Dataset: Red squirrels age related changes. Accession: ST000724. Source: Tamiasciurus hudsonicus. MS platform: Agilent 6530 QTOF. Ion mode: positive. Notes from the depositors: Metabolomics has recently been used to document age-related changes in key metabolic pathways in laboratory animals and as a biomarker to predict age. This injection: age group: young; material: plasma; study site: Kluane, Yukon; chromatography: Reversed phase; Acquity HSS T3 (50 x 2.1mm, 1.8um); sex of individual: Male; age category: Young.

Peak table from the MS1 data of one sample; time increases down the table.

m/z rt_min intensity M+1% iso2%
810.354 21.92 5.7e3 - -
777.413 21.92 5.0e3 - -
803.407 21.92 4.4e3 - -
812.359 21.92 4.4e3 - -
910.497 21.92 2.6e3 - -
823.381 21.93 5.9e3 - -
916.511 21.93 3.7e3 57 -
322.247 21.94 5.5e3 - -
295.225 21.94 3.8e3 - -
866.523 21.94 3.5e3 - -
255.231 21.94 2.8e3 - -
876.549 21.94 2.6e3 66 -
266.640 21.95 1.1e4 - -
429.301 21.95 7.9e3 - -
389.231 21.95 3.2e3 - -
431.316 21.96 1.7e4 28 -
402.356 21.96 7.1e3 32 -
305.247 21.96 7.0e3 24 -
167.013 21.96 5.4e3 - -
116.986 21.96 5.3e3 - -
126.984 21.96 4.8e3 - -
457.296 21.96 4.8e3 - -
351.254 21.96 4.2e3 - -
406.295 21.96 3.5e3 - -
416.373 21.96 3.4e3 - -
343.229 21.96 3.2e3 - -
142.986 21.96 3.1e3 - -
128.987 21.96 2.6e3 - -
453.299 21.97 1.0e4 - -
140.993 21.97 6.8e3 - -
329.212 21.97 6.0e3 - -
375.250 21.97 4.8e3 - -
307.237 21.97 4.3e3 - -
309.221 21.97 3.9e3 - -
141.959 21.98 1.6e4 - -
338.214 21.98 1.3e4 26 -
443.310 21.98 6.1e3 - -
158.999 21.98 4.3e3 - -
277.214 21.98 3.4e3 - -
341.266 21.98 9.6e3 22 -
600.282 21.99 6.1e3 34 41
468.751 21.99 2.8e3 - -
604.292 22.00 8.2e3 53 -
610.307 22.00 4.8e3 38 -
573.307 22.00 4.1e3 - -
271.658 22.00 3.7e3 39 -
281.645 22.00 3.6e3 - -
548.300 22.01 1.8e4 55 -
287.634 22.01 1.3e4 34 -
807.963 22.01 7.2e3 78 -
546.796 22.01 6.3e3 - -
547.800 22.01 5.8e3 - -
270.279 22.01 5.7e3 - -
558.296 22.01 5.6e3 - -
184.073 22.01 5.6e3 - -
240.101 22.01 3.9e3 - -
806.462 22.01 3.4e3 158 -
540.816 22.01 3.2e3 - -
833.475 22.01 2.9e3 - -
289.632 22.02 1.0e4 29 -
287.134 22.02 5.9e3 - -
997.624 22.03 8.1e3 57 -
779.968 22.03 5.8e3 - -
810.975 22.03 5.7e3 97 -
560.298 22.03 5.1e3 58 -
529.290 22.03 5.0e3 64 -
559.297 22.03 4.8e3 40 -
813.983 22.03 4.5e3 100 -
531.332 22.03 4.0e3 - -
528.294 22.03 3.7e3 - -
782.975 22.03 3.5e3 100 -
527.791 22.03 2.6e3 - -
551.312 22.03 1.2e4 67 -
529.297 22.03 4.7e3 68 -
518.792 22.03 3.9e3 - -
791.967 22.03 3.2e3 99 -
501.288 22.04 8.7e3 - -
300.634 22.04 6.1e3 41 -
963.634 22.04 5.0e3 - -
320.228 22.04 4.2e3 - -
985.621 22.04 4.0e3 - -
563.311 22.04 3.7e3 - -
373.405 22.04 3.6e3 - -
532.807 22.04 3.5e3 48 -
383.280 22.04 3.2e3 - -
530.789 22.04 3.1e3 - -
301.632 22.04 2.8e3 - -
343.197 22.05 1.5e4 - -
382.272 22.05 1.4e4 22 -
258.624 22.05 9.5e3 - -
590.323 22.05 9.1e3 38 -
341.210 22.05 8.8e3 - -
269.627 22.05 3.9e3 - -
303.648 22.05 3.5e3 - -
299.633 22.05 3.0e3 - -
499.291 22.05 2.6e3 - -
347.221 22.06 1.4e4 24 -
454.329 22.06 4.3e3 - -
380.336 22.06 3.8e3 - -
349.237 22.06 3.0e3 - -
